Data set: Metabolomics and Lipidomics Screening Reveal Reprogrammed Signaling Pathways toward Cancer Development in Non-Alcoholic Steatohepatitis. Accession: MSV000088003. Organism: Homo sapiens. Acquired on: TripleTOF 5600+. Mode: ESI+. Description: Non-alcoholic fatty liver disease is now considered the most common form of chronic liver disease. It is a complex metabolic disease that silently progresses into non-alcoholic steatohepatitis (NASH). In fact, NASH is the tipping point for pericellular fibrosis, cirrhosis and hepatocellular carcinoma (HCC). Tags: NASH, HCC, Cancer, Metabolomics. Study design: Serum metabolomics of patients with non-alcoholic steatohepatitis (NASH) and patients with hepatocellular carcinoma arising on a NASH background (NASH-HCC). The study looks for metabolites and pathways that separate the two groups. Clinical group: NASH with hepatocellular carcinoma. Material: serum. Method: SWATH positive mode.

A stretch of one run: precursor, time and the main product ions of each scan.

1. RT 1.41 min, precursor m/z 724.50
m/z: 191.043; 203.054; 206.896; 216.925; 218.922; 219.028; 226.953; 232.898; 256.823; 280.095; 382.770; 390.801; 392.800; 402.825; 450.758; 508.717; 566.672; 576.703; 578.697; 584.733; 586.730; 702.652; 704.645; 706.645; 712.674; 714.678; 716.657; 722.707
rel. int.: 389; 597; 223; 999; 290; 315; 499; 301; 298; 211; 264; 220; 304; 253; 212; 219; 204; 255; 222; 232; 222; 224; 283; 209; 361; 329; 246; 330

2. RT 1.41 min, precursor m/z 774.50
m/z: 191.042; 203.054; 216.923; 226.953; 256.823; 382.769; 392.798; 430.701; 432.695; 488.659; 490.655; 548.615; 604.572; 606.572; 608.567; 634.653; 664.525; 666.523; 668.521; 724.486; 752.569; 754.567; 760.600; 762.605; 764.594; 766.572; 770.629; 772.630
rel. int.: 477; 628; 999; 553; 384; 351; 358; 351; 369; 391; 426; 391; 366; 404; 362; 350; 430; 444; 397; 378; 509; 357; 416; 583; 458; 361; 366; 435

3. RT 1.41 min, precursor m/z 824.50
m/z: 191.041; 203.054; 216.924; 219.029; 226.953; 232.898; 392.797; 432.698; 498.684; 626.631; 702.647; 704.640; 780.449; 782.444; 784.456; 786.453; 800.501; 802.503; 804.486; 806.490; 808.537; 810.530; 812.530; 814.523; 816.498; 818.558; 820.554; 822.566
rel. int.: 415; 866; 999; 336; 671; 389; 341; 340; 334; 384; 336; 327; 470; 535; 425; 346; 647; 687; 741; 578; 425; 694; 769; 560; 619; 744; 648; 580

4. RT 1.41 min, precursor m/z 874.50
m/z: 191.041; 203.054; 216.924; 226.952; 760.608; 780.452; 782.442; 784.440; 788.469; 790.481; 792.466; 794.460; 798.505; 800.501; 802.497; 804.497; 806.466; 808.530; 810.534; 812.540; 814.515; 816.490; 820.556; 822.545; 828.563; 852.628; 862.593; 870.581
rel. int.: 594; 579; 999; 711; 491; 616; 768; 567; 510; 539; 655; 686; 568; 871; 690; 759; 701; 787; 682; 801; 559; 511; 555; 554; 483; 487; 538; 478

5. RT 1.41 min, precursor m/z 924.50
m/z: 216.924; 226.953; 778.448; 780.455; 782.445; 784.440; 786.442; 788.459; 790.476; 792.475; 794.457; 796.448; 798.425; 800.497; 802.508; 804.489; 806.473; 808.539; 810.529; 812.531; 902.560; 904.567; 906.570; 908.618; 910.579; 914.537; 916.609; 918.595
rel. int.: 671; 439; 403; 464; 628; 664; 479; 623; 629; 752; 704; 682; 466; 999; 626; 592; 593; 416; 617; 485; 484; 597; 763; 374; 625; 360; 411; 464

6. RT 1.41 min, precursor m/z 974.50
m/z: 203.054; 216.925; 226.954; 778.446; 780.452; 782.444; 784.442; 786.437; 788.466; 790.470; 792.470; 794.456; 796.440; 798.418; 800.496; 802.464; 804.486; 806.473; 816.495; 952.493; 954.523; 956.539; 958.530; 962.519; 964.576; 966.542; 968.561; 970.531
rel. int.: 557; 551; 482; 516; 959; 999; 880; 707; 688; 742; 641; 785; 666; 604; 514; 747; 440; 444; 577; 399; 808; 667; 646; 682; 786; 978; 740; 428

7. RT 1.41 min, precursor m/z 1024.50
m/z: 778.456; 780.444; 782.447; 784.443; 786.432; 788.466; 790.463; 792.474; 794.444; 796.419; 798.438; 800.427; 810.525; 812.517; 814.495; 816.499; 1002.427; 1004.465; 1006.465; 1008.456; 1010.447; 1012.487; 1014.493; 1016.496; 1018.479; 1020.467; 1022.459; 1024.502
rel. int.: 411; 711; 835; 661; 484; 460; 424; 392; 396; 449; 679; 377; 380; 345; 348; 397; 858; 999; 671; 334; 744; 735; 860; 585; 476; 577; 609; 945

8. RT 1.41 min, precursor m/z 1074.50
m/z: 780.448; 782.449; 784.447; 790.464; 792.478; 794.466; 798.418; 800.505; 802.495; 804.486; 806.461; 810.530; 812.527; 814.510; 818.513; 1051.482; 1052.390; 1054.418; 1056.406; 1058.377; 1060.411; 1061.460; 1062.419; 1064.432; 1066.411; 1068.409; 1070.444; 1072.464
rel. int.: 450; 641; 475; 481; 528; 401; 395; 554; 612; 601; 443; 537; 546; 542; 377; 398; 627; 999; 817; 622; 835; 362; 924; 783; 915; 685; 640; 920

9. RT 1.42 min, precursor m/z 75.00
m/z: 59.059; 60.061; 61.039
rel. int.: 999; 151; 355

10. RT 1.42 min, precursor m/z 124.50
m/z: 56.049; 58.064; 59.072; 60.081; 61.039; 64.015; 70.065; 71.062; 80.948; 82.945; 83.021; 84.044; 84.081; 90.976; 96.078; 104.107; 105.110; 118.087; 119.089
rel. int.: 34; 999; 412; 195; 33; 34; 23; 21; 212; 43; 54; 80; 28; 42; 68; 240; 24; 694; 102

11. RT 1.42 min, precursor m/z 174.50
m/z: 56.051; 58.065; 59.065; 70.066; 80.949; 82.946; 84.082; 85.030; 90.978; 96.923; 103.041; 110.073; 116.072; 118.087; 119.090; 130.088; 138.909; 140.069; 140.902; 143.119; 151.048; 152.031; 156.042; 158.091; 160.097; 162.113; 163.060; 169.060
rel. int.: 41; 97; 149; 366; 591; 248; 291; 84; 185; 39; 69; 107; 90; 999; 61; 209; 54; 43; 49; 202; 65; 40; 42; 51; 127; 358; 57; 46

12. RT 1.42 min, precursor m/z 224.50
m/z: 80.948; 82.945; 90.977; 96.922; 98.920; 104.108; 104.993; 120.005; 134.019; 138.906; 140.067; 140.903; 143.030; 148.935; 150.014; 158.963; 160.098; 164.028; 164.919; 191.040; 202.072; 203.053; 204.058; 205.058; 205.161; 210.123; 218.086; 219.026
rel. int.: 738; 275; 340; 136; 63; 37; 67; 39; 30; 29; 40; 24; 28; 26; 31; 85; 49; 40; 24; 168; 28; 999; 352; 90; 40; 45; 24; 38

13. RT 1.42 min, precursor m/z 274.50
m/z: 80.948; 82.944; 90.976; 96.922; 98.919; 104.992; 135.003; 138.907; 140.067; 140.904; 148.035; 149.024; 150.016; 158.964; 165.014; 191.041; 196.865; 198.863; 203.052; 204.056; 206.895; 208.892; 214.006; 216.923; 218.921; 221.018; 225.036; 226.951
rel. int.: 999; 264; 143; 110; 39; 131; 64; 66; 68; 52; 43; 113; 46; 67; 90; 89; 66; 65; 734; 113; 107; 81; 38; 150; 62; 120; 106; 62

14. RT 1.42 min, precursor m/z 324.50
m/z: 80.948; 82.945; 90.977; 96.922; 98.919; 134.019; 138.907; 140.069; 140.903; 150.013; 158.963; 164.030; 172.981; 191.041; 196.865; 198.862; 203.053; 204.057; 206.894; 208.891; 216.923; 218.921; 221.019; 226.953; 254.824; 256.820; 280.093; 301.143
rel. int.: 724; 293; 177; 165; 54; 67; 115; 148; 89; 60; 93; 70; 64; 324; 137; 140; 999; 105; 261; 169; 491; 191; 61; 64; 75; 96; 137; 133

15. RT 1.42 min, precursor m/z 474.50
m/z: 80.948; 82.945; 90.977; 96.922; 158.965; 191.041; 196.867; 198.864; 203.055; 206.895; 208.892; 216.924; 218.921; 222.869; 226.953; 232.899; 254.826; 256.824; 258.821; 264.854; 266.851; 280.095; 314.782; 316.778; 342.869; 372.739; 392.799; 467.107
rel. int.: 314; 143; 118; 151; 136; 454; 261; 310; 102; 363; 231; 999; 361; 132; 378; 195; 321; 448; 230; 135; 147; 142; 169; 107; 100; 114; 105; 164

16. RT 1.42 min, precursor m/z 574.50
m/z: 80.948; 191.041; 196.865; 198.862; 206.894; 208.891; 216.923; 218.921; 226.952; 232.896; 254.824; 256.822; 258.818; 264.853; 266.849; 280.093; 372.738; 380.771; 382.767; 384.763; 390.798; 392.798; 400.828; 402.829; 440.728; 450.756; 452.755; 460.784
rel. int.: 170; 474; 238; 283; 440; 336; 999; 300; 334; 232; 340; 561; 280; 257; 249; 201; 206; 160; 269; 180; 226; 276; 176; 169; 191; 177; 155; 186

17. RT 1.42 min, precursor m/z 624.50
m/z: 191.041; 196.866; 198.863; 206.895; 208.891; 216.924; 218.921; 226.952; 232.897; 254.825; 256.822; 258.820; 264.854; 266.850; 280.094; 372.739; 374.734; 382.769; 390.800; 392.796; 430.696; 432.695; 440.726; 488.655; 490.655; 500.677; 508.713; 510.710
rel. int.: 621; 256; 284; 431; 243; 999; 346; 468; 369; 622; 807; 373; 238; 286; 232; 292; 258; 348; 250; 379; 295; 301; 258; 280; 264; 260; 287; 260

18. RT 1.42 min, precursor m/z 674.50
m/z: 191.042; 203.055; 206.896; 208.893; 216.924; 218.922; 226.954; 232.898; 254.826; 256.824; 258.820; 264.855; 266.853; 280.094; 372.741; 374.739; 382.769; 390.799; 392.800; 400.831; 402.829; 410.858; 430.700; 432.696; 488.658; 490.656; 500.682; 654.720
rel. int.: 660; 406; 347; 217; 999; 417; 546; 347; 367; 586; 251; 273; 255; 222; 231; 240; 279; 245; 265; 271; 272; 221; 267; 282; 236; 303; 248; 230

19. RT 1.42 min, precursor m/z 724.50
m/z: 191.042; 203.054; 206.896; 216.925; 218.922; 219.029; 226.954; 232.899; 254.827; 256.823; 280.095; 382.771; 390.802; 392.798; 400.828; 402.826; 430.700; 460.788; 548.613; 576.698; 586.731; 596.754; 702.649; 704.653; 712.677; 714.672; 720.682; 722.707
rel. int.: 445; 893; 224; 999; 237; 388; 524; 327; 210; 267; 217; 246; 224; 309; 297; 224; 236; 202; 220; 298; 242; 229; 309; 240; 291; 265; 243; 282

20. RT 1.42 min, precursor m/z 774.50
m/z: 191.041; 203.054; 216.924; 226.953; 256.822; 382.768; 392.796; 430.700; 432.696; 488.657; 490.655; 546.615; 548.614; 550.611; 604.575; 606.569; 608.567; 644.684; 664.530; 666.530; 722.490; 724.484; 752.581; 758.614; 760.606; 762.608; 770.640; 772.632
rel. int.: 521; 871; 999; 578; 451; 371; 359; 381; 449; 400; 520; 401; 487; 394; 466; 538; 511; 361; 565; 566; 453; 371; 403; 406; 370; 449; 371; 505

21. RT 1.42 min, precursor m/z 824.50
m/z: 191.041; 203.053; 216.923; 218.920; 226.953; 232.897; 392.797; 566.667; 634.656; 664.526; 684.585; 694.609; 780.450; 782.451; 784.438; 786.439; 800.499; 802.503; 804.491; 806.470; 808.530; 810.537; 812.528; 814.516; 816.501; 818.555; 820.560; 822.559
rel. int.: 541; 630; 999; 386; 696; 421; 379; 401; 377; 420; 417; 434; 774; 935; 552; 390; 571; 692; 703; 823; 602; 744; 876; 667; 861; 648; 898; 670

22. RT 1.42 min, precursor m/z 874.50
m/z: 191.040; 203.052; 216.923; 226.952; 674.557; 762.593; 764.595; 778.442; 780.447; 782.447; 784.440; 786.434; 790.473; 792.464; 794.464; 796.421; 798.476; 800.490; 802.489; 804.484; 806.479; 808.518; 810.529; 812.524; 814.496; 816.499; 852.625; 862.636
rel. int.: 598; 638; 836; 672; 423; 436; 386; 433; 765; 746; 825; 403; 524; 562; 782; 534; 837; 999; 819; 596; 408; 428; 750; 727; 579; 623; 419; 376

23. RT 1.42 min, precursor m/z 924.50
m/z: 191.042; 203.053; 216.924; 226.953; 780.446; 782.442; 784.444; 786.450; 788.460; 790.478; 792.471; 794.467; 796.431; 798.438; 800.477; 802.500; 804.478; 806.465; 808.493; 812.525; 814.512; 902.560; 906.580; 908.597; 910.574; 912.559; 914.577; 916.609
rel. int.: 475; 567; 552; 543; 488; 655; 683; 599; 571; 659; 754; 636; 821; 963; 999; 762; 756; 596; 686; 557; 534; 525; 791; 762; 911; 522; 670; 597

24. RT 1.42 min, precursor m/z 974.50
m/z: 191.040; 203.052; 216.923; 226.952; 778.443; 780.443; 782.440; 784.438; 786.438; 788.462; 790.475; 792.470; 794.456; 796.428; 798.423; 800.425; 800.495; 804.480; 830.577; 952.507; 953.569; 954.512; 956.518; 958.315; 958.531; 964.550; 966.564; 968.564
rel. int.: 416; 690; 562; 436; 525; 908; 999; 900; 657; 532; 515; 640; 652; 620; 590; 389; 413; 427; 458; 435; 378; 619; 403; 402; 594; 413; 572; 403

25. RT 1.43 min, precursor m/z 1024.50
m/z: 191.041; 203.053; 216.923; 778.448; 780.453; 782.444; 784.443; 786.447; 788.454; 790.471; 792.464; 794.444; 796.437; 798.422; 800.408; 802.457; 812.517; 890.543; 1002.467; 1004.454; 1006.464; 1008.457; 1010.475; 1012.493; 1014.496; 1016.480; 1018.472; 1022.499
rel. int.: 374; 468; 418; 402; 907; 999; 731; 505; 499; 399; 387; 514; 512; 612; 384; 468; 390; 542; 399; 570; 632; 768; 343; 548; 649; 705; 430; 759

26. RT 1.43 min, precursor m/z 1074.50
m/z: 203.052; 780.446; 782.442; 784.439; 790.465; 796.424; 800.506; 802.504; 804.470; 806.455; 808.451; 810.531; 812.519; 814.497; 816.488; 890.532; 1052.387; 1054.385; 1054.484; 1056.381; 1058.392; 1060.404; 1062.414; 1064.414; 1066.424; 1068.418; 1070.431; 1072.451
rel. int.: 524; 441; 615; 523; 395; 399; 476; 491; 446; 396; 449; 369; 628; 405; 416; 423; 525; 558; 397; 606; 628; 722; 798; 999; 628; 805; 730; 793

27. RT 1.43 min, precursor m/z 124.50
m/z: 56.050; 58.065; 59.073; 60.081; 61.040; 64.016; 70.066; 80.948; 82.945; 83.022; 84.045; 84.080; 90.976; 96.079; 104.071; 104.108; 105.109; 117.066; 118.087; 119.089
rel. int.: 50; 989; 483; 232; 60; 29; 23; 269; 83; 59; 137; 37; 62; 82; 21; 295; 32; 24; 999; 147

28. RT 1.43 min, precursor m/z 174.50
m/z: 57.034; 58.065; 59.069; 60.081; 70.066; 80.948; 82.945; 83.060; 84.081; 85.029; 90.977; 95.060; 102.093; 103.040; 110.073; 116.072; 118.087; 119.089; 130.089; 140.070; 143.120; 145.050; 151.049; 156.077; 160.096; 162.114; 163.062; 163.116
rel. int.: 36; 123; 172; 125; 324; 370; 141; 35; 334; 151; 100; 35; 55; 148; 80; 89; 999; 75; 239; 48; 222; 34; 39; 39; 123; 645; 32; 106

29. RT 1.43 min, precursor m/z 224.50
m/z: 80.946; 82.944; 90.975; 96.920; 98.917; 104.106; 104.991; 120.002; 134.018; 138.905; 140.066; 140.901; 148.933; 158.961; 159.057; 160.093; 164.028; 177.059; 191.039; 202.066; 203.050; 204.056; 205.057; 205.156; 210.119; 219.025; 219.083; 220.067
rel. int.: 697; 282; 326; 114; 50; 51; 77; 38; 29; 29; 25; 28; 25; 88; 25; 75; 41; 38; 180; 33; 999; 309; 84; 43; 49; 51; 31; 30

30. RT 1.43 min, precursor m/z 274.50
m/z: 80.947; 82.944; 90.976; 96.921; 98.918; 104.991; 135.002; 138.906; 140.068; 140.904; 148.034; 149.023; 150.015; 158.963; 164.030; 165.012; 191.040; 196.866; 198.863; 203.052; 204.056; 206.893; 208.890; 216.923; 218.920; 221.018; 225.035; 226.951
rel. int.: 999; 269; 128; 87; 40; 129; 56; 83; 102; 62; 45; 127; 46; 54; 50; 102; 72; 57; 52; 735; 160; 101; 75; 151; 54; 103; 114; 48

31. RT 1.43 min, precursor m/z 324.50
m/z: 80.947; 82.944; 90.976; 96.921; 98.919; 134.018; 138.905; 140.068; 140.902; 148.932; 150.013; 158.963; 164.028; 172.978; 191.040; 196.864; 198.861; 203.052; 204.056; 206.893; 208.891; 216.922; 218.919; 220.067; 221.018; 256.820; 280.091; 301.140
rel. int.: 659; 256; 173; 149; 55; 86; 134; 68; 82; 50; 61; 94; 79; 74; 349; 102; 120; 999; 126; 221; 140; 475; 154; 51; 82; 81; 91; 137

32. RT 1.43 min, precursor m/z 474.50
m/z: 80.948; 82.945; 90.977; 96.922; 158.965; 191.042; 196.866; 198.863; 203.054; 206.895; 208.892; 216.924; 218.920; 222.870; 226.953; 232.899; 254.826; 256.823; 258.818; 264.855; 266.851; 280.094; 312.785; 314.782; 316.779; 342.872; 392.795; 467.104
rel. int.: 343; 155; 144; 145; 146; 474; 307; 317; 158; 340; 274; 999; 415; 137; 332; 218; 356; 480; 222; 133; 142; 171; 119; 161; 114; 108; 122; 169

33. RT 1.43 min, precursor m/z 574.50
m/z: 80.947; 191.039; 196.864; 198.862; 203.052; 206.894; 208.890; 216.922; 218.920; 219.083; 226.951; 232.896; 254.823; 256.820; 258.817; 264.853; 266.850; 280.093; 372.738; 374.737; 380.768; 382.764; 384.763; 390.797; 392.795; 402.824; 450.752; 460.782
rel. int.: 202; 518; 250; 291; 190; 440; 330; 999; 346; 182; 334; 245; 447; 649; 369; 312; 266; 186; 250; 215; 190; 275; 208; 236; 310; 196; 206; 175

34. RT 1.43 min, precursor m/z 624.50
m/z: 191.040; 196.866; 198.862; 203.051; 206.895; 216.923; 218.921; 226.952; 232.897; 254.824; 256.821; 258.819; 264.854; 266.851; 372.738; 374.735; 382.766; 384.762; 390.799; 392.796; 430.696; 432.695; 440.726; 488.656; 490.655; 498.679; 508.712; 510.709
rel. int.: 625; 290; 304; 355; 347; 999; 358; 462; 334; 590; 819; 410; 281; 283; 317; 283; 361; 245; 290; 317; 385; 392; 253; 291; 304; 274; 261; 270

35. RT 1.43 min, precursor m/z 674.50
m/z: 191.042; 203.054; 206.895; 216.924; 218.920; 226.954; 232.898; 254.826; 256.823; 258.820; 264.856; 266.852; 280.097; 372.739; 374.738; 382.769; 390.801; 392.799; 400.833; 402.827; 430.698; 432.695; 440.729; 488.655; 490.655; 492.655; 498.688; 558.644
rel. int.: 733; 645; 324; 999; 337; 543; 345; 472; 489; 308; 232; 230; 280; 292; 222; 290; 272; 313; 372; 295; 240; 265; 209; 264; 335; 251; 246; 211

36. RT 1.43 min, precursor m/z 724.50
m/z: 191.042; 203.054; 206.894; 216.924; 218.921; 219.028; 226.954; 232.897; 254.827; 256.820; 264.856; 280.095; 372.739; 390.800; 392.797; 400.830; 402.830; 430.699; 432.697; 440.728; 450.757; 508.716; 518.745; 548.615; 598.751; 712.677; 714.679; 722.698
rel. int.: 493; 999; 206; 917; 299; 319; 575; 305; 258; 282; 224; 258; 203; 338; 325; 246; 288; 282; 242; 225; 232; 211; 226; 248; 204; 252; 255; 259

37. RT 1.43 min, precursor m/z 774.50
m/z: 191.041; 203.052; 216.923; 226.951; 254.826; 256.822; 392.797; 430.695; 432.696; 488.657; 490.656; 546.612; 548.609; 550.606; 604.572; 606.570; 608.567; 662.534; 664.531; 666.525; 722.484; 724.479; 752.576; 758.576; 760.603; 762.596; 770.627; 772.626
rel. int.: 701; 956; 999; 618; 387; 495; 452; 543; 553; 530; 465; 416; 508; 378; 427; 624; 422; 435; 563; 562; 546; 557; 403; 379; 534; 579; 587; 663

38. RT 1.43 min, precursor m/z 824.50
m/z: 191.042; 203.054; 216.924; 219.028; 226.954; 232.898; 634.661; 664.533; 666.532; 750.564; 762.603; 772.619; 778.459; 780.450; 782.440; 784.442; 800.508; 802.501; 804.489; 806.465; 808.513; 810.534; 812.525; 814.508; 816.491; 818.558; 820.558; 822.557
rel. int.: 593; 999; 863; 422; 529; 394; 410; 406; 392; 359; 386; 398; 384; 654; 799; 510; 416; 619; 560; 629; 755; 434; 467; 611; 479; 483; 471; 539

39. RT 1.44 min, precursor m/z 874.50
m/z: 191.042; 203.054; 216.924; 226.953; 232.899; 770.619; 778.452; 780.448; 782.446; 784.439; 788.474; 790.470; 792.476; 794.468; 796.435; 798.436; 800.513; 802.505; 804.490; 806.481; 808.543; 810.531; 812.534; 814.509; 852.641; 854.603; 857.557; 858.620
rel. int.: 684; 655; 877; 609; 419; 501; 578; 911; 999; 589; 459; 450; 551; 665; 607; 494; 605; 490; 595; 493; 484; 612; 585; 521; 409; 515; 414; 698

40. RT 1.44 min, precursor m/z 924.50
m/z: 191.041; 203.053; 216.923; 226.951; 780.450; 782.440; 784.450; 786.437; 788.474; 790.479; 792.473; 794.452; 796.437; 798.419; 800.422; 800.502; 802.503; 804.500; 806.475; 808.530; 810.533; 812.526; 814.506; 902.554; 904.557; 906.586; 910.589; 912.567
rel. int.: 541; 694; 625; 477; 635; 792; 765; 758; 476; 750; 858; 804; 943; 706; 535; 555; 999; 683; 729; 538; 704; 670; 489; 544; 586; 806; 635; 527

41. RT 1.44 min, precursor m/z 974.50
m/z: 203.053; 216.923; 226.951; 778.451; 780.446; 782.444; 784.444; 786.430; 788.456; 790.479; 792.467; 794.455; 796.421; 798.439; 800.500; 816.479; 820.568; 826.493; 830.581; 952.523; 954.523; 956.535; 958.522; 960.521; 962.523; 964.534; 966.569; 972.545
rel. int.: 481; 380; 370; 439; 852; 999; 823; 599; 522; 563; 546; 653; 704; 895; 369; 342; 468; 355; 517; 382; 511; 501; 465; 375; 357; 625; 492; 368

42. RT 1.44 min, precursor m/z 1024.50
m/z: 203.052; 780.447; 782.443; 784.436; 786.438; 788.453; 790.466; 792.462; 794.444; 796.427; 798.422; 800.410; 804.462; 810.526; 828.544; 908.552; 912.561; 1002.451; 1004.453; 1006.473; 1008.459; 1010.458; 1012.488; 1014.486; 1016.476; 1018.471; 1020.456; 1022.478
rel. int.: 509; 857; 999; 754; 565; 454; 364; 394; 566; 542; 648; 543; 348; 549; 449; 353; 352; 803; 583; 684; 579; 585; 435; 683; 654; 358; 625; 551

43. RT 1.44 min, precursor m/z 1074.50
m/z: 203.052; 780.443; 782.446; 784.449; 786.444; 792.476; 794.454; 796.443; 798.448; 800.471; 802.503; 804.485; 806.478; 808.444; 810.525; 1052.391; 1054.384; 1056.369; 1058.391; 1060.414; 1062.416; 1064.415; 1066.424; 1067.456; 1068.418; 1069.497; 1070.419; 1072.441
rel. int.: 456; 572; 736; 494; 492; 386; 441; 584; 595; 999; 408; 411; 370; 383; 516; 722; 515; 380; 690; 604; 641; 732; 704; 427; 766; 421; 770; 721

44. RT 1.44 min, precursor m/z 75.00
m/z: 58.063; 58.878; 59.058; 60.061; 61.038; 62.038; 71.057
rel. int.: 86; 23; 999; 110; 390; 32; 31

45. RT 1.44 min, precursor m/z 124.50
m/z: 56.050; 58.065; 59.072; 60.081; 61.040; 64.016; 71.061; 80.948; 82.944; 83.022; 83.061; 84.045; 84.081; 90.977; 96.079; 104.107; 105.112; 117.067; 118.086; 119.089
rel. int.: 58; 999; 423; 159; 43; 27; 29; 176; 40; 42; 36; 123; 26; 34; 53; 220; 21; 32; 758; 117

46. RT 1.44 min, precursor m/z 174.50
m/z: 57.033; 58.066; 59.069; 60.081; 67.054; 70.065; 80.948; 82.945; 84.081; 85.029; 90.977; 95.061; 102.092; 103.039; 110.072; 116.070; 118.087; 119.089; 130.089; 138.908; 140.070; 143.118; 145.048; 151.048; 160.097; 162.113; 163.063; 163.117
rel. int.: 42; 120; 138; 161; 32; 292; 334; 125; 246; 201; 112; 33; 102; 216; 74; 83; 999; 78; 185; 29; 35; 181; 34; 38; 84; 732; 40; 113

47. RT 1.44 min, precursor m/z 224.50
m/z: 80.947; 82.943; 90.975; 96.920; 98.917; 104.106; 104.991; 116.990; 120.002; 134.019; 140.903; 149.023; 158.963; 160.096; 164.029; 165.014; 191.041; 191.074; 200.039; 203.052; 204.057; 205.059; 205.160; 210.120; 214.006; 219.029; 219.083; 220.067
rel. int.: 634; 214; 300; 94; 47; 40; 89; 28; 42; 24; 23; 24; 82; 64; 36; 30; 197; 27; 25; 999; 314; 83; 38; 41; 25; 35; 34; 31

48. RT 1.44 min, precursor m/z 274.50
m/z: 80.947; 82.944; 90.976; 96.921; 104.992; 135.002; 138.906; 140.067; 140.902; 148.034; 149.022; 150.016; 158.963; 165.012; 191.039; 196.865; 198.859; 203.052; 204.056; 205.058; 206.893; 208.892; 214.003; 216.922; 221.019; 225.035; 226.951; 232.103
rel. int.: 999; 339; 186; 126; 164; 74; 86; 62; 71; 60; 164; 58; 69; 122; 135; 72; 73; 967; 164; 54; 122; 72; 55; 165; 143; 136; 62; 55

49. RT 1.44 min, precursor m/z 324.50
m/z: 80.947; 82.945; 90.977; 96.922; 134.019; 138.907; 140.069; 140.904; 148.035; 148.937; 150.015; 158.964; 164.029; 172.979; 191.041; 196.866; 198.861; 203.053; 204.057; 206.895; 208.891; 216.923; 218.921; 221.018; 226.951; 256.821; 280.093; 301.144
rel. int.: 670; 487; 171; 128; 60; 115; 68; 94; 47; 50; 50; 87; 67; 58; 318; 122; 118; 999; 99; 198; 126; 408; 153; 70; 50; 86; 117; 107

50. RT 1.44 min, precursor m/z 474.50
m/z: 80.946; 82.943; 90.975; 96.920; 138.904; 158.963; 164.029; 191.040; 196.864; 198.862; 203.052; 206.894; 208.891; 216.923; 218.920; 219.082; 222.867; 226.952; 232.898; 254.824; 256.820; 258.817; 266.850; 280.094; 312.783; 314.781; 316.779; 467.107
rel. int.: 310; 150; 136; 156; 113; 175; 116; 517; 356; 347; 159; 391; 243; 999; 370; 148; 112; 342; 186; 320; 480; 182; 142; 180; 145; 212; 137; 207

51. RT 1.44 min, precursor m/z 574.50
m/z: 80.948; 191.041; 196.867; 198.863; 203.054; 206.895; 208.891; 216.924; 218.922; 226.953; 232.898; 254.826; 256.822; 258.821; 264.855; 266.852; 280.094; 372.740; 374.737; 380.770; 382.769; 384.767; 390.800; 392.799; 394.794; 400.828; 402.825; 440.727
rel. int.: 222; 629; 338; 346; 408; 525; 295; 999; 411; 372; 227; 530; 774; 416; 305; 316; 265; 312; 288; 211; 299; 183; 241; 354; 245; 205; 196; 230
